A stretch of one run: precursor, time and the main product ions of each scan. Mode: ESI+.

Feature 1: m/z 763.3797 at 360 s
```text
146.980 → 40
221.052 → 29
321.142 → 50
365.136 → 204
366.138 → 23
421.232 → 999
422.237 → 235
423.096 → 25
423.238 → 26
427.113 → 26
```

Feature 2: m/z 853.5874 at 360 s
```text
107.073 → 8
111.858 → 8
117.090 → 14
133.085 → 17
144.079 → 9
145.102 → 12
151.074 → 10
189.039 → 9
197.082 → 15
199.092 → 9
232.127 → 10
243.188 → 11
335.191 → 9
365.095 → 8
365.138 → 82
366.130 → 17
458.850 → 9
508.346 → 14
511.191 → 11
511.252 → 52
513.257 → 12
547.364 → 10
567.329 → 10
593.307 → 8
611.368 → 9
617.362 → 11
654.721 → 10
715.218 → 9
725.414 → 9
728.078 → 9
744.417 → 9
831.969 → 11
849.621 → 10
850.657 → 14
851.285 → 9
853.586 → 999
```

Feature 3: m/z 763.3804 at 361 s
```text
133.079 → 21
144.081 → 23
163.078 → 58
166.099 → 26
177.112 → 48
193.044 → 20
197.013 → 28
221.055 → 29
227.128 → 29
232.122 → 29
257.150 → 23
257.931 → 20
265.165 → 23
291.231 → 22
298.117 → 22
301.083 → 22
321.142 → 82
365.135 → 451
366.139 → 98
417.238 → 29
418.223 → 28
419.178 → 27
421.163 → 38
421.233 → 999
422.237 → 240
423.095 → 66
423.198 → 24
423.232 → 63
427.102 → 63
435.085 → 34
436.093 → 23
437.084 → 38
445.118 → 40
613.350 → 25
747.437 → 21
```

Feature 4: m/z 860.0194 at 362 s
```text
121.065 → 36
133.094 → 24
144.085 → 39
163.077 → 21
166.092 → 23
167.088 → 25
177.109 → 53
221.137 → 26
225.127 → 31
247.207 → 50
273.215 → 23
291.233 → 35
365.140 → 94
463.256 → 21
495.257 → 23
515.309 → 21
515.381 → 21
517.180 → 23
539.279 → 22
615.171 → 23
639.375 → 28
692.382 → 21
721.487 → 28
802.353 → 23
823.469 → 22
855.595 → 72
856.484 → 31
856.586 → 49
857.035 → 220
857.447 → 43
857.542 → 185
857.619 → 32
858.041 → 117
858.396 → 38
858.495 → 38
860.018 → 999
```

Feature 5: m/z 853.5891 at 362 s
```text
89.060 → 28
117.088 → 19
133.068 → 15
133.084 → 34
144.078 → 32
177.115 → 19
210.120 → 19
247.199 → 13
248.211 → 19
291.232 → 14
299.006 → 13
365.134 → 54
366.136 → 19
371.160 → 17
407.203 → 17
441.240 → 14
515.321 → 16
595.338 → 19
640.046 → 14
641.295 → 20
642.293 → 14
727.404 → 18
808.994 → 13
815.507 → 15
815.893 → 13
815.979 → 13
816.013 → 15
816.466 → 16
849.634 → 14
850.519 → 15
850.559 → 14
851.496 → 30
853.588 → 999
```

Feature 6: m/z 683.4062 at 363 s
```text
89.060 → 102
121.064 → 22
133.086 → 85
144.082 → 21
166.090 → 47
177.113 → 54
210.116 → 25
221.139 → 43
247.203 → 47
271.148 → 25
291.230 → 33
337.105 → 47
338.107 → 37
365.135 → 249
366.139 → 125
367.143 → 24
407.204 → 31
408.215 → 19
451.226 → 68
495.256 → 34
565.998 → 29
566.319 → 23
639.373 → 38
676.075 → 53
676.407 → 25
676.744 → 32
680.099 → 55
680.424 → 42
680.764 → 39
680.937 → 32
681.122 → 20
681.444 → 67
681.751 → 314
683.406 → 999
```

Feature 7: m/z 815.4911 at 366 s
```text
87.044 → 11
89.059 → 49
121.064 → 10
127.147 → 11
131.069 → 9
133.085 → 44
144.076 → 10
175.095 → 7
177.110 → 34
178.118 → 7
199.127 → 7
221.141 → 17
243.153 → 9
247.205 → 28
265.162 → 11
271.150 → 9
291.232 → 28
309.193 → 8
315.178 → 9
335.257 → 9
407.202 → 17
451.230 → 8
463.254 → 8
495.257 → 10
507.279 → 8
683.381 → 7
772.435 → 29
772.932 → 13
804.500 → 8
805.001 → 7
811.533 → 8
812.038 → 10
812.472 → 10
813.011 → 234
813.513 → 230
815.488 → 999
```

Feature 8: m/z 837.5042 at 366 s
```text
85.101 → 8
87.044 → 11
89.059 → 48
102.067 → 7
121.063 → 7
133.085 → 44
144.076 → 11
147.080 → 7
165.090 → 8
177.112 → 20
221.139 → 19
243.126 → 6
247.204 → 33
248.209 → 6
265.168 → 7
291.232 → 25
407.202 → 10
419.226 → 7
451.232 → 10
463.250 → 6
495.255 → 13
639.354 → 8
661.392 → 7
669.359 → 8
713.393 → 7
794.439 → 14
794.947 → 14
795.442 → 7
826.513 → 10
827.010 → 10
833.546 → 6
834.487 → 14
834.908 → 6
835.026 → 244
835.524 → 233
837.502 → 999
```

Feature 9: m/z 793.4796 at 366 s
```text
85.101 → 7
87.044 → 12
89.060 → 43
121.064 → 7
127.148 → 12
131.068 → 9
133.086 → 60
144.077 → 6
147.080 → 6
166.091 → 8
175.096 → 13
177.112 → 43
199.124 → 14
221.137 → 31
243.152 → 13
247.206 → 18
265.164 → 19
287.146 → 7
287.174 → 8
291.231 → 24
292.233 → 7
309.192 → 7
315.176 → 6
335.254 → 7
451.231 → 7
730.436 → 7
750.423 → 18
750.919 → 11
751.429 → 6
782.484 → 17
782.989 → 19
789.527 → 8
790.479 → 10
791.000 → 271
791.500 → 269
793.477 → 999
```

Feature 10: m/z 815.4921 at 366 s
```text
85.101 → 11
87.044 → 10
89.059 → 43
121.067 → 9
131.070 → 9
133.086 → 54
144.076 → 7
165.091 → 9
166.090 → 9
177.112 → 31
221.140 → 15
243.121 → 7
243.153 → 7
247.205 → 23
248.209 → 8
265.164 → 10
291.231 → 29
309.192 → 10
331.171 → 8
335.256 → 9
363.176 → 10
407.204 → 15
451.231 → 16
463.259 → 7
495.255 → 8
507.281 → 9
551.304 → 10
595.334 → 11
772.436 → 19
772.939 → 13
804.499 → 15
805.000 → 11
812.485 → 9
813.010 → 239
813.513 → 226
815.489 → 999
```

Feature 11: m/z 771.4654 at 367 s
```text
85.101 → 6
87.044 → 12
89.059 → 39
121.065 → 7
124.081 → 8
127.148 → 7
131.069 → 8
133.085 → 47
134.090 → 9
144.077 → 8
155.099 → 8
165.089 → 6
175.096 → 11
177.111 → 38
199.124 → 9
221.137 → 23
243.150 → 13
247.204 → 18
265.164 → 18
287.178 → 8
291.231 → 27
309.190 → 7
335.257 → 9
407.205 → 7
451.233 → 11
495.257 → 7
728.412 → 12
728.910 → 8
760.472 → 18
760.978 → 18
761.474 → 7
767.511 → 6
768.453 → 11
768.985 → 263
769.486 → 242
771.463 → 999
```

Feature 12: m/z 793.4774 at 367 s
```text
85.102 → 13
87.043 → 9
89.060 → 36
127.148 → 7
133.085 → 57
144.078 → 13
155.098 → 7
166.090 → 8
175.097 → 6
177.112 → 25
221.140 → 22
247.204 → 24
265.163 → 13
287.146 → 12
291.233 → 23
309.191 → 6
407.200 → 13
451.227 → 15
495.254 → 9
539.285 → 6
551.301 → 6
595.327 → 6
683.386 → 7
727.423 → 8
727.940 → 7
750.427 → 9
750.927 → 7
782.484 → 10
782.994 → 16
783.486 → 8
789.521 → 10
790.029 → 6
790.467 → 13
790.998 → 259
791.501 → 267
793.476 → 999
```

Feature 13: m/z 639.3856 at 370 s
```text
85.101 → 8
87.043 → 8
89.060 → 36
121.065 → 9
133.085 → 47
144.077 → 6
155.099 → 9
165.091 → 10
166.089 → 5
177.112 → 40
188.103 → 5
199.126 → 16
209.117 → 6
210.117 → 6
221.139 → 23
232.130 → 7
243.152 → 15
247.206 → 13
254.143 → 5
265.164 → 9
291.230 → 17
292.234 → 5
333.216 → 7
335.256 → 9
407.206 → 6
451.232 → 6
565.323 → 10
565.825 → 5
628.392 → 39
628.894 → 24
629.395 → 7
636.374 → 14
636.906 → 185
637.408 → 121
639.384 → 999
```

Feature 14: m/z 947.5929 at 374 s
```text
89.060 → 11
133.088 → 15
157.104 → 7
177.111 → 6
215.090 → 7
243.121 → 6
247.206 → 7
287.142 → 13
341.210 → 6
376.172 → 6
391.194 → 6
419.230 → 7
452.298 → 6
463.254 → 8
507.272 → 10
595.323 → 7
683.385 → 10
771.964 → 8
861.487 → 23
862.496 → 13
863.510 → 6
911.558 → 6
919.388 → 7
943.641 → 42
943.989 → 8
944.649 → 25
945.599 → 9
945.662 → 6
947.592 → 999
```

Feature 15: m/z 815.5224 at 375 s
```text
89.059 → 17
90.063 → 8
177.112 → 6
243.117 → 8
247.217 → 5
271.148 → 5
287.150 → 6
331.173 → 7
375.200 → 5
419.231 → 7
463.252 → 5
479.244 → 6
551.326 → 7
567.300 → 6
639.376 → 8
729.409 → 38
730.408 → 9
778.469 → 14
778.975 → 9
811.493 → 8
811.560 → 25
812.001 → 7
812.562 → 13
813.012 → 6
813.493 → 12
813.560 → 7
815.513 → 999
```

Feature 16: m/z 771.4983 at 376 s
```text
89.058 → 9
133.085 → 9
177.110 → 5
243.118 → 8
287.142 → 5
331.174 → 7
385.178 → 6
407.206 → 6
419.225 → 7
420.231 → 5
523.274 → 10
595.360 → 11
685.382 → 29
686.370 → 16
699.388 → 7
734.456 → 6
767.522 → 9
767.545 → 10
767.980 → 5
768.518 → 6
768.987 → 21
769.370 → 6
769.476 → 20
769.996 → 8
771.488 → 999
```

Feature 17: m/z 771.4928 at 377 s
```text
89.060 → 10
133.087 → 11
177.110 → 8
419.223 → 5
595.369 → 5
685.378 → 20
686.384 → 8
734.448 → 8
734.948 → 6
767.474 → 7
767.534 → 17
768.528 → 13
768.977 → 14
769.372 → 6
769.495 → 14
771.487 → 999
```

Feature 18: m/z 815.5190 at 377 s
```text
89.059 → 11
133.087 → 24
157.058 → 6
165.088 → 9
191.104 → 6
199.091 → 8
221.139 → 7
247.204 → 10
259.103 → 6
271.151 → 8
287.142 → 6
303.142 → 6
331.174 → 7
385.174 → 10
391.191 → 10
407.192 → 7
419.224 → 7
469.251 → 6
479.244 → 10
551.317 → 6
639.387 → 11
729.405 → 23
757.427 → 7
778.463 → 12
778.975 → 15
810.580 → 6
811.568 → 20
812.012 → 9
812.382 → 9
812.454 → 7
812.533 → 16
812.995 → 7
813.500 → 44
813.569 → 10
814.014 → 6
815.513 → 999
```

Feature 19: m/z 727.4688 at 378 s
```text
87.046 → 6
89.060 → 17
133.084 → 19
166.091 → 8
186.084 → 6
199.095 → 7
221.131 → 5
247.206 → 7
331.175 → 8
365.130 → 6
375.198 → 13
385.179 → 49
386.183 → 15
419.228 → 8
451.231 → 7
463.259 → 10
601.318 → 5
641.347 → 18
642.353 → 9
690.424 → 11
690.927 → 14
723.464 → 9
723.506 → 9
724.504 → 12
724.957 → 15
725.452 → 25
725.951 → 6
727.459 → 999
```

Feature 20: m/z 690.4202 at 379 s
```text
89.060 → 47
133.088 → 28
144.075 → 16
166.092 → 24
177.113 → 50
188.105 → 21
209.112 → 13
212.135 → 13
221.144 → 22
254.143 → 13
261.223 → 19
262.225 → 18
305.248 → 20
337.105 → 16
375.258 → 12
379.155 → 30
385.179 → 18
407.207 → 20
419.226 → 14
419.257 → 15
495.254 → 23
505.353 → 14
507.291 → 12
515.287 → 12
551.317 → 19
567.299 → 24
570.664 → 19
595.336 → 13
679.430 → 51
679.927 → 22
687.445 → 18
687.942 → 231
688.080 → 12
688.437 → 260
688.528 → 21
690.418 → 999
```

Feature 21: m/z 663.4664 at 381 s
```text
89.062 → 21
117.090 → 5
133.087 → 10
134.094 → 7
177.115 → 10
184.073 → 37
221.144 → 6
232.134 → 8
323.255 → 26
365.148 → 6
499.341 → 5
629.402 → 9
629.915 → 5
657.416 → 9
660.385 → 8
660.515 → 7
660.901 → 5
661.335 → 8
661.451 → 123
661.854 → 5
661.899 → 28
663.465 → 999
```

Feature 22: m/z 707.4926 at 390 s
```text
704.546 → 8
707.493 → 999
```

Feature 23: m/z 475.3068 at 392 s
```text
85.100 → 23
89.061 → 51
117.092 → 13
127.149 → 7
133.086 → 58
144.077 → 12
146.094 → 7
166.089 → 15
168.108 → 10
175.131 → 9
177.113 → 36
183.210 → 6
188.102 → 22
210.118 → 15
221.139 → 12
232.131 → 11
254.139 → 8
333.191 → 9
373.216 → 23
377.212 → 8
464.321 → 29
464.822 → 10
472.299 → 21
472.834 → 16
473.224 → 6
473.346 → 241
475.307 → 999
```

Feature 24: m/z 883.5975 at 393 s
```text
879.648 → 29
880.646 → 16
881.584 → 5
883.598 → 999
```

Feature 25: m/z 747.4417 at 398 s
```text
179.067 → 29
259.035 → 23
315.098 → 38
333.106 → 21
389.169 → 60
445.233 → 999
446.236 → 221
447.240 → 39
```

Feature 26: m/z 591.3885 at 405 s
```text
232.133 → 21
353.214 → 20
409.352 → 34
532.388 → 23
588.424 → 42
589.427 → 999
589.502 → 23
591.389 → 668
```

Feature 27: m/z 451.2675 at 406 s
```text
89.046 → 14
89.062 → 32
121.088 → 23
127.148 → 16
133.103 → 16
135.111 → 28
136.117 → 19
155.178 → 18
161.103 → 15
166.099 → 25
173.118 → 19
187.154 → 14
195.134 → 15
207.182 → 19
209.083 → 18
229.155 → 18
233.146 → 23
239.156 → 16
246.870 → 21
254.135 → 18
262.183 → 18
298.151 → 19
318.130 → 14
337.101 → 15
351.703 → 18
353.259 → 16
368.348 → 15
369.830 → 14
373.309 → 15
385.306 → 32
431.313 → 22
435.370 → 40
436.393 → 24
448.386 → 16
449.238 → 42
451.266 → 999
```

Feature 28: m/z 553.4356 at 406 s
```text
89.060 → 364
99.114 → 120
113.134 → 148
114.138 → 40
117.092 → 111
127.148 → 48
133.087 → 989
134.089 → 38
141.164 → 41
175.096 → 72
177.111 → 409
178.116 → 73
183.211 → 352
184.213 → 40
221.139 → 203
221.178 → 38
227.239 → 74
265.123 → 38
265.165 → 89
271.262 → 176
283.174 → 115
315.289 → 191
316.288 → 91
327.199 → 97
328.207 → 50
359.315 → 59
371.226 → 569
372.201 → 73
372.230 → 155
377.310 → 43
421.357 → 58
487.367 → 76
509.407 → 102
550.371 → 54
551.323 → 50
553.430 → 999
```

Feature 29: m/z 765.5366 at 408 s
```text
85.103 → 29
95.050 → 12
119.960 → 11
137.134 → 11
184.072 → 13
193.107 → 11
226.952 → 16
229.146 → 13
238.184 → 25
283.013 → 13
317.198 → 12
320.263 → 19
336.120 → 11
337.104 → 21
338.099 → 14
338.268 → 11
355.272 → 16
365.241 → 14
377.818 → 15
451.268 → 17
452.262 → 13
459.233 → 14
475.213 → 11
551.304 → 13
611.848 → 11
689.413 → 11
699.707 → 15
707.495 → 19
746.491 → 11
748.083 → 12
761.574 → 17
761.925 → 16
761.982 → 16
762.532 → 19
763.485 → 39
765.532 → 999
```

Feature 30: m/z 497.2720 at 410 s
```text
85.103 → 5
89.062 → 9
120.089 → 6
131.066 → 5
133.083 → 10
141.169 → 5
177.112 → 9
221.124 → 5
288.881 → 5
293.133 → 6
367.136 → 7
386.860 → 6
395.201 → 13
397.207 → 8
398.318 → 5
403.148 → 6
409.225 → 6
409.315 → 10
440.823 → 6
441.208 → 53
442.230 → 12
443.332 → 5
479.395 → 13
494.337 → 9
494.569 → 7
497.274 → 999
```

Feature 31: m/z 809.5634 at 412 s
```text
89.058 → 7
128.956 → 7
133.083 → 13
134.088 → 7
214.121 → 7
218.140 → 7
221.133 → 8
222.153 → 11
234.125 → 9
273.189 → 7
307.862 → 8
319.203 → 16
337.104 → 8
375.862 → 10
419.185 → 8
459.984 → 9
461.259 → 7
483.377 → 8
496.357 → 7
497.243 → 18
498.264 → 7
498.301 → 10
536.874 → 10
540.960 → 7
545.779 → 7
680.415 → 10
755.444 → 7
801.193 → 9
805.608 → 26
806.520 → 10
806.580 → 11
807.061 → 7
807.558 → 12
809.562 → 999
```

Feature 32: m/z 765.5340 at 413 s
```text
89.063 → 6
128.951 → 5
135.080 → 7
179.083 → 6
180.138 → 5
184.071 → 5
197.137 → 6
201.160 → 7
266.831 → 6
281.195 → 6
306.835 → 5
331.320 → 9
357.187 → 6
365.129 → 8
407.873 → 6
411.185 → 6
422.837 → 5
473.227 → 9
516.273 → 6
526.907 → 5
609.376 → 6
618.967 → 6
697.891 → 10
707.059 → 6
724.831 → 9
745.549 → 6
761.581 → 8
762.036 → 5
762.578 → 15
762.681 → 5
762.984 → 13
763.362 → 6
763.450 → 11
763.533 → 14
763.591 → 8
765.534 → 999
```

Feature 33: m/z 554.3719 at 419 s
```text
81.031 → 18
89.059 → 28
117.091 → 13
121.064 → 11
130.101 → 11
135.085 → 15
147.095 → 11
158.963 → 15
186.127 → 37
215.148 → 17
244.172 → 12
255.157 → 11
273.166 → 20
302.215 → 21
314.172 → 12
377.200 → 15
447.282 → 12
497.329 → 11
521.293 → 12
522.172 → 11
524.921 → 13
551.337 → 12
551.991 → 11
552.403 → 14
552.813 → 14
554.372 → 999
```

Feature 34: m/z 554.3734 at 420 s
```text
81.031 → 12
99.079 → 12
117.093 → 54
133.087 → 9
140.060 → 10
155.064 → 10
175.135 → 27
177.119 → 12
186.913 → 9
243.169 → 9
244.172 → 15
315.291 → 12
377.309 → 9
399.939 → 13
461.225 → 9
513.195 → 16
537.447 → 20
543.399 → 10
551.647 → 9
551.879 → 13
552.322 → 17
554.375 → 999
```

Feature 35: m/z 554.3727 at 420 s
```text
117.091 → 17
157.104 → 11
175.121 → 9
215.149 → 17
216.916 → 10
222.144 → 10
244.159 → 16
273.190 → 27
282.977 → 9
330.742 → 9
335.144 → 9
360.262 → 9
467.298 → 10
537.434 → 13
542.317 → 10
549.788 → 10
551.351 → 11
551.427 → 13
551.661 → 9
551.898 → 18
552.346 → 9
554.372 → 999
```

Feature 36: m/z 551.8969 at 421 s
```text
81.032 → 443
88.037 → 269
99.114 → 252
117.089 → 739
149.062 → 235
157.106 → 730
175.131 → 365
186.130 → 851
244.160 → 313
261.152 → 269
265.879 → 243
365.130 → 243
389.260 → 304
390.257 → 261
422.238 → 287
447.298 → 313
505.233 → 235
505.333 → 339
514.353 → 313
543.380 → 252
545.372 → 348
548.405 → 295
549.257 → 295
549.333 → 842
549.375 → 999
550.347 → 330
```

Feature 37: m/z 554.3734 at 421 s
```text
88.916 → 11
99.077 → 20
117.090 → 22
127.152 → 10
148.944 → 12
157.086 → 11
175.135 → 29
186.126 → 51
194.012 → 10
215.151 → 20
233.178 → 12
244.166 → 11
293.192 → 10
313.214 → 14
338.158 → 11
388.856 → 10
441.284 → 10
447.296 → 23
487.321 → 10
497.294 → 10
498.019 → 11
514.363 → 11
552.316 → 16
552.397 → 23
554.374 → 999
```

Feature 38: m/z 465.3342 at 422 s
```text
177.123 → 85
195.076 → 71
200.148 → 54
215.146 → 57
261.108 → 62
291.218 → 51
321.249 → 102
338.107 → 62
355.278 → 45
410.364 → 74
423.246 → 77
439.369 → 65
440.840 → 60
449.301 → 48
449.390 → 91
462.205 → 57
462.383 → 51
463.300 → 165
463.356 → 82
465.334 → 999
```

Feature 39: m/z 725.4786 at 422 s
```text
119.079 → 28
156.070 → 27
177.119 → 23
190.997 → 33
200.094 → 23
211.101 → 25
269.138 → 34
299.210 → 26
373.190 → 32
389.193 → 26
396.371 → 25
451.237 → 23
472.662 → 35
523.859 → 33
529.208 → 25
553.373 → 35
615.353 → 29
630.349 → 24
657.869 → 23
666.311 → 29
668.380 → 23
670.899 → 30
689.932 → 41
716.276 → 33
721.336 → 27
721.403 → 28
721.448 → 46
721.507 → 647
721.774 → 28
722.087 → 41
722.509 → 999
722.685 → 30
723.438 → 42
723.511 → 223
723.943 → 28
725.483 → 415
```

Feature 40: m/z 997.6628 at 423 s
```text
91.045 → 64
137.059 → 50
155.075 → 62
164.928 → 54
185.127 → 50
203.051 → 60
245.228 → 60
395.379 → 52
396.209 → 54
404.007 → 102
411.233 → 50
487.789 → 50
519.265 → 80
520.268 → 52
539.403 → 56
566.207 → 50
616.420 → 80
702.338 → 92
733.323 → 58
745.782 → 56
776.492 → 52
783.370 → 58
928.444 → 50
951.658 → 134
952.679 → 52
969.877 → 74
972.665 → 50
973.710 → 76
976.868 → 50
978.820 → 56
979.904 → 62
983.428 → 70
993.721 → 76
995.552 → 86
995.612 → 134
997.666 → 999
```

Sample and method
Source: Homo sapiens
Instrument: maXis
Study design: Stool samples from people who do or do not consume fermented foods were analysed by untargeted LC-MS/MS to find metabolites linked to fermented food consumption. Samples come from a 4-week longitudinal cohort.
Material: feces
Study: Danone fermentation study
Tags: fecal, fermentation, fermented foods
Accession: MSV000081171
